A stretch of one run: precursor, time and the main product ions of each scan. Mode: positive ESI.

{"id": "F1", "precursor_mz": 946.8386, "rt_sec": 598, "peaks": {"599.502": 100, "649.516": 92, "929.756": 86, "625.518": 68, "601.517": 31, "647.556": 28, "651.534": 27, "647.505": 26, "619.528": 22, "623.501": 20, "645.544": 20, "195.036": 15, "605.549": 14, "597.485": 13, "631.565": 12, "627.531": 12, "337.274": 11, "617.515": 10, "633.581": 9, "925.727": 9, "313.253": 9, "911.747": 8, "603.533": 8, "287.237": 4}}

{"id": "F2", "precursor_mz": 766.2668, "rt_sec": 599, "peaks": {"493.423": 100, "521.460": 96, "549.490": 81, "467.410": 68, "495.441": 48, "577.521": 43, "523.477": 21, "465.380": 11, "551.504": 7, "184.075": 5, "211.205": 5}}

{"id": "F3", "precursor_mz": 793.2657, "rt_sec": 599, "peaks": {"576.505": 100, "495.441": 82, "520.446": 82, "496.444": 77, "521.456": 72, "519.440": 52, "549.486": 52, "548.474": 48, "577.517": 48, "575.501": 42, "522.464": 39, "494.428": 36, "547.469": 25, "523.479": 24, "493.424": 21, "578.518": 19, "550.494": 14, "524.473": 12, "604.540": 11, "776.696": 9, "264.244": 7, "604.565": 7, "263.236": 6, "211.209": 6, "551.515": 6, "165.093": 6, "605.559": 6, "599.515": 5, "552.508": 5, "773.648": 5, "773.679": 4}}

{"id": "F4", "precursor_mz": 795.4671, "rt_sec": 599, "peaks": {"522.458": 100, "578.521": 96, "521.454": 90, "550.490": 89, "496.443": 81, "495.439": 71, "549.486": 63, "524.474": 59, "577.517": 57, "523.469": 42, "552.506": 18, "494.428": 10, "551.501": 10, "778.698": 8, "606.553": 7, "493.425": 6, "793.205": 5, "265.253": 4}}

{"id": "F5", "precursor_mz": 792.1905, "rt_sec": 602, "peaks": {"575.504": 100, "495.442": 98, "519.441": 93, "547.471": 68, "493.424": 45, "521.452": 41, "549.488": 30, "757.649": 14, "523.473": 11, "577.511": 7, "792.199": 6, "605.550": 6, "603.533": 5, "263.240": 5, "519.388": 5, "509.451": 5, "790.189": 5, "237.221": 4}}

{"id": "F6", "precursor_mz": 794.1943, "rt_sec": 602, "peaks": {"521.456": 100, "495.441": 67, "549.488": 66, "577.519": 58, "523.472": 35, "551.502": 9, "493.425": 5}}

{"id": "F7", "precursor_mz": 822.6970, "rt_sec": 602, "peaks": {"549.476": 100, "548.474": 90, "577.508": 87, "523.464": 79, "524.473": 77, "525.477": 76, "576.505": 73, "522.458": 65, "551.492": 45, "550.488": 42, "547.470": 37, "605.540": 36, "521.454": 31, "575.502": 24, "604.537": 23, "579.523": 23, "578.520": 18, "805.717": 12, "520.444": 8, "820.138": 6, "603.533": 5, "263.237": 4, "264.240": 4}}

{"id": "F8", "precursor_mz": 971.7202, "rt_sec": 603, "peaks": {"971.724": 100, "195.037": 85, "624.507": 11, "625.518": 7, "626.523": 7, "954.767": 7, "601.510": 6, "602.522": 5, "116.969": 5, "672.455": 5, "623.514": 4, "650.523": 4, "911.710": 4, "649.506": 4}}

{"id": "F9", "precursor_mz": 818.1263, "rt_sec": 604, "peaks": {"521.454": 100, "519.437": 63, "601.518": 53, "545.455": 50, "573.484": 39, "575.505": 38, "547.469": 38, "523.475": 14, "577.515": 8, "801.696": 8, "549.484": 8, "355.068": 5, "263.237": 4}}

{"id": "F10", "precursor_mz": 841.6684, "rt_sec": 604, "peaks": {"841.667": 100, "262.253": 13, "585.578": 11, "263.256": 6, "584.576": 5, "613.613": 3, "236.236": 3, "559.559": 3, "264.269": 2, "587.597": 2, "558.562": 2, "599.500": 1, "823.705": 1, "237.241": 1, "265.272": 1, "839.127": 1, "586.592": 1, "612.608": 1, "563.507": 1, "557.546": 1, "585.488": 1, "365.362": 1}}

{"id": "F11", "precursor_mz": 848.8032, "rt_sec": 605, "peaks": {"575.494": 100, "550.489": 99, "551.493": 98, "549.480": 96, "577.508": 85, "574.490": 81, "576.505": 81, "603.525": 77, "548.475": 77, "602.522": 62, "831.734": 44, "547.472": 34, "573.487": 30, "601.519": 18, "605.540": 10, "813.724": 9, "846.067": 7, "604.538": 7, "263.237": 7, "264.241": 6, "552.506": 6, "553.510": 5, "579.524": 5, "578.522": 5, "265.250": 4}}

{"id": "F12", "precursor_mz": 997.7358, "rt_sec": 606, "peaks": {"195.036": 100, "997.740": 76, "601.518": 37, "625.518": 24, "623.497": 16, "575.505": 13, "649.519": 10, "116.969": 6, "599.505": 4, "337.271": 4, "339.286": 4}}

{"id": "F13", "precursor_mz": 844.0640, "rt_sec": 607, "peaks": {"547.470": 100, "599.507": 81, "840.690": 78, "827.722": 72, "573.488": 67, "523.473": 57, "549.484": 50, "826.719": 44, "575.503": 44, "571.470": 43, "545.475": 36, "577.535": 27, "262.257": 22, "601.538": 21, "840.741": 18, "545.446": 18, "577.511": 17, "563.496": 17, "561.483": 17, "263.252": 14, "587.478": 14, "562.570": 13, "414.433": 13, "825.727": 12, "601.515": 12, "313.273": 11, "165.092": 11, "650.135": 11, "589.502": 10, "191.107": 8, "264.268": 7, "584.569": 7, "236.237": 6, "527.485": 6, "135.116": 5, "262.275": 5}}

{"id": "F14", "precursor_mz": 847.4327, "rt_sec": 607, "peaks": {"550.489": 100, "574.490": 96, "576.505": 82, "548.475": 72, "549.486": 71, "602.522": 65, "573.487": 59, "575.502": 50, "547.472": 47, "830.730": 33, "601.518": 32, "552.506": 17, "551.502": 11, "578.522": 9, "604.537": 8, "812.720": 8, "845.068": 6, "263.237": 5, "577.518": 5, "546.459": 4}}

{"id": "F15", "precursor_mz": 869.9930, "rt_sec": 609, "peaks": {"855.741": 100, "599.501": 67, "577.519": 26, "573.487": 22, "525.459": 20, "543.474": 17, "575.498": 16, "597.489": 14, "549.490": 12, "261.223": 12, "837.718": 9, "601.523": 8, "851.751": 8, "263.256": 7, "575.515": 7, "313.273": 7, "617.510": 7, "852.706": 7, "625.518": 7, "613.486": 6, "431.378": 5, "598.504": 5, "574.499": 5, "507.460": 5, "277.219": 4, "239.239": 4, "586.596": 4}}

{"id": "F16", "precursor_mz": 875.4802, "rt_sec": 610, "peaks": {"577.509": 100, "578.513": 87, "576.502": 83, "601.508": 75, "602.513": 75, "858.751": 70, "575.495": 49, "600.504": 37, "574.490": 21, "579.523": 21, "603.523": 19, "604.527": 17, "580.526": 16, "840.741": 8, "599.501": 7, "857.746": 7, "573.484": 6, "872.999": 5}}

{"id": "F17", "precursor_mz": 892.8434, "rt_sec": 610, "peaks": {"892.845": 100, "612.606": 17, "262.253": 16, "877.721": 13, "577.520": 3, "610.589": 2, "874.849": 2, "264.270": 2, "621.482": 2, "597.487": 1, "875.774": 1, "599.500": 1, "575.500": 1, "619.523": 1, "636.624": 1, "392.389": 1, "595.467": 1}}

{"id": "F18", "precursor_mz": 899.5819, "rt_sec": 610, "peaks": {"602.518": 100, "601.514": 97, "882.756": 93, "600.503": 84, "599.499": 78, "604.532": 39, "603.533": 32, "864.748": 18, "576.505": 14, "626.519": 12, "263.237": 10, "575.501": 8, "339.289": 7, "261.221": 7, "896.933": 7, "598.489": 6, "265.252": 5, "337.274": 5, "625.515": 5, "628.535": 5, "264.241": 4, "881.755": 4}}

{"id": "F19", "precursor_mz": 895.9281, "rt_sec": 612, "peaks": {"881.754": 100, "599.504": 42, "623.507": 15, "551.500": 14, "783.659": 14, "575.496": 13, "598.508": 13, "577.521": 10, "603.533": 9, "543.461": 9, "523.470": 9, "597.479": 8, "863.746": 8, "878.787": 7, "877.724": 7, "263.257": 7, "879.732": 7, "615.502": 7, "827.700": 7, "614.608": 7, "549.484": 6, "601.528": 6, "600.494": 6, "578.517": 5, "892.880": 5, "612.491": 5, "574.487": 5, "617.520": 5, "543.486": 5, "550.486": 5, "525.458": 4, "625.511": 4, "604.539": 4}}

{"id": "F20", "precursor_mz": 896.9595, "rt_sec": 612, "peaks": {"551.501": 100, "623.501": 76, "575.501": 72, "599.501": 68, "879.738": 58, "597.484": 26, "601.518": 25, "549.485": 15, "577.518": 13, "311.238": 9, "313.273": 9, "625.516": 7, "861.726": 6, "337.273": 6, "287.236": 5, "893.926": 5, "293.226": 4, "269.226": 4}}

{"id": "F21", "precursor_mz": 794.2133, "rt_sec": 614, "peaks": {"521.458": 100, "495.441": 88, "549.483": 78, "577.519": 50, "523.469": 33, "777.697": 4}}

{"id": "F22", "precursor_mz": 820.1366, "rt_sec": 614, "peaks": {"547.473": 100, "523.471": 89, "575.503": 78, "521.456": 63, "549.484": 40, "603.533": 27, "577.515": 13, "519.435": 5, "803.724": 5, "520.452": 4}}

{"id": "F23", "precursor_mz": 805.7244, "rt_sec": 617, "peaks": {"805.729": 100, "549.485": 76, "523.472": 67, "577.516": 39, "551.502": 14, "548.472": 12, "521.456": 11, "605.542": 10, "547.468": 5}}

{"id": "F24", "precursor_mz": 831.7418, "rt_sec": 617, "peaks": {"831.736": 100, "575.502": 37, "549.485": 30, "551.503": 20, "577.518": 14, "603.535": 6, "813.727": 5, "547.471": 2}}

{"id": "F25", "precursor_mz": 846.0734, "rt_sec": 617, "peaks": {"549.484": 100, "575.507": 99, "573.488": 82, "547.472": 55, "601.518": 44, "551.501": 35, "603.529": 14, "577.518": 14, "829.711": 13, "545.448": 9, "831.712": 9, "829.733": 9, "574.481": 8, "548.479": 8, "599.762": 7, "237.217": 6, "601.496": 6, "313.279": 5, "95.085": 5, "245.227": 5}}

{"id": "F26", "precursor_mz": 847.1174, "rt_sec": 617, "peaks": {"549.488": 100, "575.502": 93, "573.487": 67, "547.472": 60, "601.518": 44, "550.490": 42, "576.506": 33, "574.492": 26, "551.504": 23, "602.519": 23, "548.471": 18, "577.520": 14, "618.619": 13, "603.534": 9, "590.590": 8, "829.710": 7, "237.218": 5, "135.119": 4}}

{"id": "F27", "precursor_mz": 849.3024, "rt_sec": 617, "peaks": {"576.505": 100, "575.502": 76, "550.490": 68, "549.486": 52, "552.505": 43, "578.520": 39, "551.501": 30, "604.537": 25, "577.517": 25, "603.533": 13, "548.475": 7, "832.744": 5, "547.471": 5}}

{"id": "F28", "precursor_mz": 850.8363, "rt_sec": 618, "peaks": {"577.508": 100, "576.505": 93, "551.493": 69, "550.489": 63, "552.504": 39, "553.508": 38, "579.523": 37, "578.520": 33, "575.501": 31, "549.484": 28, "605.539": 24, "604.536": 16, "833.747": 8, "548.473": 6, "603.532": 5, "848.073": 4}}

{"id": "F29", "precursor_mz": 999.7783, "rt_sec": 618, "peaks": {"195.036": 100, "615.532": 16, "939.750": 10, "589.514": 7, "563.500": 6, "613.512": 6, "116.968": 6}}

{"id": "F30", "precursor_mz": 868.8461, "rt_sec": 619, "peaks": {"868.845": 100, "612.606": 12, "262.254": 11, "264.270": 4, "586.588": 4, "537.487": 4, "551.509": 2, "584.572": 2, "866.073": 2, "236.238": 1, "523.479": 1, "565.512": 1, "565.535": 1, "575.506": 1, "392.388": 1, "586.492": 1, "585.487": 1}}

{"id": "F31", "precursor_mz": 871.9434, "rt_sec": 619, "peaks": {"575.505": 100, "599.506": 50, "574.492": 44, "601.528": 32, "576.509": 30, "854.710": 30, "573.481": 27, "598.488": 26, "868.865": 25, "855.745": 17, "868.729": 16, "589.481": 15, "589.521": 15, "868.776": 14, "263.257": 13, "577.522": 13, "573.505": 12, "571.471": 11, "600.512": 10, "615.499": 10, "550.497": 10, "854.747": 9, "263.245": 9, "612.600": 8, "577.535": 8, "264.265": 7, "551.504": 7, "549.485": 7, "262.258": 6, "855.720": 6, "339.291": 5, "600.493": 5, "591.505": 5, "577.501": 5, "576.478": 5, "836.711": 4}}

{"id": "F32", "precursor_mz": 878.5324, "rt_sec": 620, "peaks": {"578.513": 100, "579.520": 96, "604.526": 83, "580.526": 68, "577.508": 65, "605.530": 59, "603.523": 56, "581.530": 40, "861.768": 27, "576.504": 27, "602.520": 22, "606.541": 7, "575.500": 6, "607.544": 5}}

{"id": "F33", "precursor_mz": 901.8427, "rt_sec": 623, "peaks": {"602.519": 100, "601.516": 85, "604.535": 77, "884.773": 70, "603.532": 69, "600.505": 41, "599.502": 27, "628.537": 20, "866.765": 15, "606.549": 14, "578.521": 13, "340.295": 11, "605.552": 10, "263.238": 9, "339.290": 8, "627.534": 8, "577.518": 7, "898.942": 7, "265.254": 7, "576.506": 6, "603.176": 4, "264.242": 4}}

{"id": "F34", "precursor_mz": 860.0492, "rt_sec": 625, "peaks": {"563.503": 100, "577.517": 75, "537.487": 54, "602.517": 52, "603.528": 44, "601.511": 42, "587.504": 34, "575.500": 32, "588.539": 25, "562.528": 25, "841.748": 24, "591.531": 18, "549.486": 16, "551.502": 13, "842.764": 13, "561.514": 12, "576.503": 12, "600.509": 12, "561.482": 12, "574.485": 10, "587.542": 9, "579.526": 8, "589.521": 8, "565.514": 7, "578.523": 7, "592.442": 6, "529.495": 6, "313.275": 6, "165.091": 5, "580.533": 5, "547.498": 5, "265.255": 5, "441.371": 5, "573.493": 5, "443.380": 5, "599.500": 4}}

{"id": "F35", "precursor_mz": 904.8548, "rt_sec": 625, "peaks": {"604.528": 100, "605.533": 93, "603.524": 87, "606.542": 55, "887.784": 40, "607.546": 37, "602.518": 37, "601.513": 30, "589.514": 19, "591.529": 17, "575.499": 9, "615.532": 9, "630.545": 6, "59.065": 6, "869.774": 5, "577.513": 5, "901.939": 5, "579.525": 5, "265.250": 5, "629.540": 5, "631.549": 4, "578.517": 4}}

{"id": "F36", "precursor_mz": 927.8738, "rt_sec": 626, "peaks": {"628.536": 100, "910.790": 92, "627.533": 67, "578.521": 63, "654.552": 62, "630.553": 51, "604.537": 51, "577.518": 46, "603.533": 33, "653.549": 32, "629.550": 30, "602.521": 30, "600.506": 20, "601.518": 17, "892.782": 17, "626.522": 16, "315.269": 12, "599.503": 12, "632.568": 9, "625.519": 8, "339.289": 8, "316.272": 7, "924.877": 7, "289.253": 5, "265.253": 5, "297.258": 5, "631.566": 5, "340.293": 4, "313.274": 4}}

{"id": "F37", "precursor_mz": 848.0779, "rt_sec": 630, "peaks": {"575.504": 100, "549.486": 61, "577.521": 36, "551.503": 28, "548.473": 15, "576.507": 14, "603.540": 14, "574.486": 12, "602.522": 11, "547.470": 7, "573.489": 6, "550.490": 6, "565.517": 6, "263.239": 4}}

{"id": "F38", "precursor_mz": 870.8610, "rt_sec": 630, "peaks": {"870.861": 100, "264.269": 18, "614.623": 14, "599.503": 14, "855.737": 13, "586.593": 9, "573.489": 5, "588.608": 4, "597.490": 3, "587.497": 3, "855.769": 2, "392.389": 2, "575.502": 2, "853.730": 2, "577.517": 1, "601.526": 1, "613.486": 1, "588.500": 1, "868.078": 1, "853.750": 1, "236.235": 1, "597.528": 1, "571.466": 1, "523.496": 1, "853.706": 1, "611.491": 1, "588.473": 1, "578.522": 1}}

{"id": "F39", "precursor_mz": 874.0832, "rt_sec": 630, "peaks": {"575.500": 100, "601.517": 89, "577.515": 84, "576.504": 21, "600.510": 17, "603.532": 13, "574.492": 10, "428.368": 8, "602.523": 8, "856.742": 8, "857.766": 7, "573.490": 6, "599.506": 5, "855.723": 4}}

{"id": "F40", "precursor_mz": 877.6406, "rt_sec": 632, "peaks": {"578.518": 100, "604.535": 87, "577.514": 84, "603.530": 66, "576.504": 39, "580.533": 28, "579.532": 26, "575.501": 25, "860.774": 17, "606.547": 13, "605.556": 9, "265.253": 7, "875.018": 6}}

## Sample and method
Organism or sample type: Homo sapiens
This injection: method: QTOF positive mode; material: white subcutaneous adipose tissue
Title: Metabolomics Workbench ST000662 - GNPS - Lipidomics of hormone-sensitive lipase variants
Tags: Metabolomics Workbench, ST000662, MS analysis
